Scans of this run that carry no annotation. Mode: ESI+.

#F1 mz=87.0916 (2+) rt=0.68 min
x = { 87.092, 70.065, 59.061 };
intensity = { 100, 37, 3 };

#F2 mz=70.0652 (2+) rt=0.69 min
x = { 70.065, 68.050, 55.042, 53.039 };
intensity = { 100, 5, 4, 1 };

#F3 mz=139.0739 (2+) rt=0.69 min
x = { 98.096, 111.092, 97.076, 98.047, 70.065, 96.081, 122.096, 124.099, 57.021, 110.084, 139.075, 84.081, 81.070 };
intensity = { 100, 89, 79, 64, 26, 20, 19, 13, 13, 13, 12, 12, 9 };

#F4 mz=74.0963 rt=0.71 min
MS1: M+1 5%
x = { 74.096 };
intensity = { 100 };

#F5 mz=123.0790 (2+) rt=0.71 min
x = { 82.053, 123.079 };
intensity = { 100, 5 };

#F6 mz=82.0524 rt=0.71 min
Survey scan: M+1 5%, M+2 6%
x = { 55.037, 82.053, 66.354, 54.575, 66.140 };
intensity = { 100, 41, 17, 16, 16 };

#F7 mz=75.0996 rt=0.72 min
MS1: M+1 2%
x = { 75.100, 75.055 };
intensity = { 100, 1 };

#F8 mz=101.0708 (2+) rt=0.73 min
x = { 59.061, 57.070, 101.071, 60.045, 55.055 };
intensity = { 100, 26, 12, 12, 10 };

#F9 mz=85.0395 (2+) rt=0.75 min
x = { 85.040, 68.050 };
intensity = { 100, 1 };

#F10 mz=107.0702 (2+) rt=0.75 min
x = { 66.034, 89.060, 79.054 };
intensity = { 100, 30, 10 };

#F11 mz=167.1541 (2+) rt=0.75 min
x = { 167.154, 125.082, 122.096, 124.112, 125.107, 70.065, 112.112 };
intensity = { 100, 52, 13, 6, 4, 2, 2 };

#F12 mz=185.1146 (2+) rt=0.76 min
x = { 72.081, 141.139, 185.115, 114.091, 74.096, 98.096, 142.123, 70.065, 168.138, 112.099, 58.065, 124.112, 96.081, 86.097, 126.128, 140.107 };
intensity = { 100, 85, 82, 73, 48, 23, 20, 20, 20, 13, 7, 6, 6, 5, 5, 4 };

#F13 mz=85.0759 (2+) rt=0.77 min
x = { 85.040, 85.076 };
intensity = { 100, 1 };

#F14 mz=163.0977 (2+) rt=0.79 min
x = { 54.034, 81.045, 122.071, 163.098, 57.070, 89.060, 140.082, 136.087 };
intensity = { 100, 72, 66, 28, 13, 12, 6, 5 };

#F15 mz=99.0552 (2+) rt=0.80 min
x = { 99.055, 58.029, 72.044, 57.045, 82.048, 58.053, 82.065, 71.060, 56.050, 57.058, 55.037, 81.045, 58.065, 81.070, 82.042 };
intensity = { 100, 45, 26, 21, 14, 7, 5, 4, 4, 3, 3, 3, 3, 2, 2 };

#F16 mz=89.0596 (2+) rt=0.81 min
x = { 89.060, 71.069, 72.044, 72.081, 83.459, 58.053, 84.057, 56.862, 97.388, 98.157, 109.313, 82.899, 63.753, 96.395, 60.504, 57.047, 51.299 };
intensity = { 100, 17, 16, 6, 3, 3, 3, 3, 3, 2, 2, 2, 2, 2, 2, 2, 2 };

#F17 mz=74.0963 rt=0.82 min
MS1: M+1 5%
x = { 74.096 };
intensity = { 100 };

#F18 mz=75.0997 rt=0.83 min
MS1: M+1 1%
x = { 75.100, 75.055 };
intensity = { 100, 1 };

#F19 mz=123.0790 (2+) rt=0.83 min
x = { 82.053, 123.079 };
intensity = { 100, 6 };

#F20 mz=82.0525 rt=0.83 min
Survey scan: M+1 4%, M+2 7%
x = { 55.038, 82.053, 54.034 };
intensity = { 100, 91, 18 };

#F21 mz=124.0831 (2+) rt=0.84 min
x = { 124.087, 83.060, 83.056, 83.024, 82.053, 73.817 };
intensity = { 100, 4, 2, 1, 1, 1 };

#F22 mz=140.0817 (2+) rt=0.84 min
x = { 58.029, 98.071, 140.082, 99.055, 122.071, 81.021, 72.081, 57.045 };
intensity = { 100, 50, 50, 46, 25, 7, 7, 7 };

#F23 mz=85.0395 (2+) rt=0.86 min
x = { 85.040, 68.050 };
intensity = { 100, 1 };

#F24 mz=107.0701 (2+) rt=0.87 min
x = { 66.034, 89.060, 79.054 };
intensity = { 100, 27, 6 };

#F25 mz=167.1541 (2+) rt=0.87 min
x = { 167.154, 125.082, 122.096, 124.112, 125.107 };
intensity = { 100, 79, 13, 6, 4 };

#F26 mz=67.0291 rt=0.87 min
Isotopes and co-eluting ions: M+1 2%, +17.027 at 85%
x = { 67.029, 67.054 };
intensity = { 100, 1 };

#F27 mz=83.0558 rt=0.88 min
x = { 56.050, 55.055, 56.013 };
intensity = { 100, 36, 10 };

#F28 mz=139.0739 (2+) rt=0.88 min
x = { 98.047, 98.096, 97.076, 111.092, 139.074, 70.065, 96.081, 57.021, 122.096, 111.008, 110.084, 68.997, 81.070, 58.029, 94.065, 124.099, 98.071, 84.081 };
intensity = { 100, 87, 74, 68, 27, 22, 21, 18, 15, 13, 11, 11, 11, 10, 9, 9, 8, 8 };

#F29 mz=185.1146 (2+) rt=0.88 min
x = { 72.081, 185.115, 141.139, 114.091, 74.096, 142.123, 98.096, 168.138, 70.065, 112.100, 126.128, 96.081, 58.065, 86.096, 124.112, 97.076 };
intensity = { 100, 85, 80, 69, 48, 23, 22, 20, 16, 8, 7, 7, 7, 6, 6, 5 };

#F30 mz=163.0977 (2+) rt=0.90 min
x = { 54.034, 81.045, 122.071, 163.098, 89.060, 57.070, 140.082, 55.054, 82.052 };
intensity = { 100, 69, 66, 37, 11, 9, 5, 4, 4 };

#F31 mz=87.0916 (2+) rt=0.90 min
x = { 87.092, 70.065, 59.061 };
intensity = { 100, 37, 3 };

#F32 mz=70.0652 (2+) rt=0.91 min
x = { 70.065, 68.050, 55.042, 53.039 };
intensity = { 100, 6, 4, 1 };

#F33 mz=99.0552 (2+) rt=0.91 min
x = { 99.055, 58.029, 72.044, 82.048, 57.045, 58.053, 56.050, 82.065, 58.065, 57.058, 55.038, 71.060, 81.070, 54.034, 71.049, 81.045, 84.056, 59.061 };
intensity = { 100, 37, 27, 21, 18, 7, 5, 5, 5, 4, 4, 4, 3, 3, 3, 2, 2, 2 };

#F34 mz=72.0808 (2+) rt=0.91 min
x = { 72.081, 55.055, 55.042, 57.058, 54.034 };
intensity = { 100, 8, 3, 3, 1 };

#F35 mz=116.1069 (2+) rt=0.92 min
x = { 72.081, 116.107, 98.096 };
intensity = { 100, 10, 8 };

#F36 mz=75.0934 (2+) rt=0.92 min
x = { 75.100 };
intensity = { 100 };

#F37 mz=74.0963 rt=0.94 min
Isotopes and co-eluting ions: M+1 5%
x = { 74.096 };
intensity = { 100 };

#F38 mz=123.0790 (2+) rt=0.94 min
x = { 82.053, 123.079 };
intensity = { 100, 6 };

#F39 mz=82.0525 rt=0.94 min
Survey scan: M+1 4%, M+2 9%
x = { 82.053, 55.038, 54.034, 56.033 };
intensity = { 100, 42, 27, 16 };

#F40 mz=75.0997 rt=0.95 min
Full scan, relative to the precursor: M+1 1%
x = { 75.100 };
intensity = { 100 };

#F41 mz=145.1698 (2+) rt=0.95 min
x = { 100.112, 58.065, 121.966, 145.170, 72.081 };
intensity = { 100, 53, 22, 20, 6 };

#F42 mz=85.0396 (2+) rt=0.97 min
x = { 85.040, 85.076 };
intensity = { 100, 2 };

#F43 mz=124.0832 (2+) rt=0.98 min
x = { 124.087, 83.060, 83.056, 82.053 };
intensity = { 100, 5, 1, 1 };

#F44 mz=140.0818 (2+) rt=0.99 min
x = { 58.029, 99.055, 140.082, 98.071, 122.071, 57.045, 72.081, 81.021 };
intensity = { 100, 46, 40, 36, 18, 7, 6, 5 };

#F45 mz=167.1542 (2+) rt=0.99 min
x = { 167.154, 125.082, 122.096, 124.112, 125.107, 70.065, 112.112 };
intensity = { 100, 48, 14, 6, 4, 2, 2 };

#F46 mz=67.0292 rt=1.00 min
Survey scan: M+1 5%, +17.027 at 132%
x = { 67.029, 67.054 };
intensity = { 100, 1 };

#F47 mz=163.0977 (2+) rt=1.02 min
x = { 54.034, 81.045, 122.071, 163.098, 57.070, 89.060, 140.082, 82.053 };
intensity = { 100, 77, 57, 42, 12, 11, 4, 4 };

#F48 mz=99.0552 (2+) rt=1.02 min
x = { 99.055, 58.029, 72.044, 57.045, 82.048, 56.050, 58.053, 57.058, 81.070, 55.037, 82.065, 71.060, 58.065, 54.034 };
intensity = { 100, 48, 25, 22, 18, 6, 5, 4, 3, 3, 3, 2, 2, 2 };

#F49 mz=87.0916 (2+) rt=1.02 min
x = { 87.092, 70.065, 59.061 };
intensity = { 100, 38, 4 };

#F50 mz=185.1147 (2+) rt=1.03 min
x = { 72.081, 141.139, 185.115, 114.091, 74.096, 98.096, 168.138, 142.123, 70.065, 58.065, 112.100, 126.128, 96.081, 140.107, 125.107, 86.096 };
intensity = { 100, 85, 82, 68, 49, 23, 20, 18, 18, 8, 7, 7, 6, 5, 5, 4 };

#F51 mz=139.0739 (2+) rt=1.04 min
x = { 98.048, 98.096, 97.076, 111.092, 70.065, 139.074, 96.081, 122.096, 57.021, 124.100, 110.084, 111.008, 81.070, 84.081, 94.065, 56.050, 68.997, 58.029 };
intensity = { 100, 85, 83, 81, 24, 24, 22, 17, 16, 14, 11, 10, 9, 9, 8, 8, 8, 8 };

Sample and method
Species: Mus musculus
Instrument: Thermo Exactive Plus Orbitrap
Genotype: wild type
Method: HILIC, positive mode
Time: 9 h
Treatment: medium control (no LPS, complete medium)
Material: bone marrow-derived macrophages
Sample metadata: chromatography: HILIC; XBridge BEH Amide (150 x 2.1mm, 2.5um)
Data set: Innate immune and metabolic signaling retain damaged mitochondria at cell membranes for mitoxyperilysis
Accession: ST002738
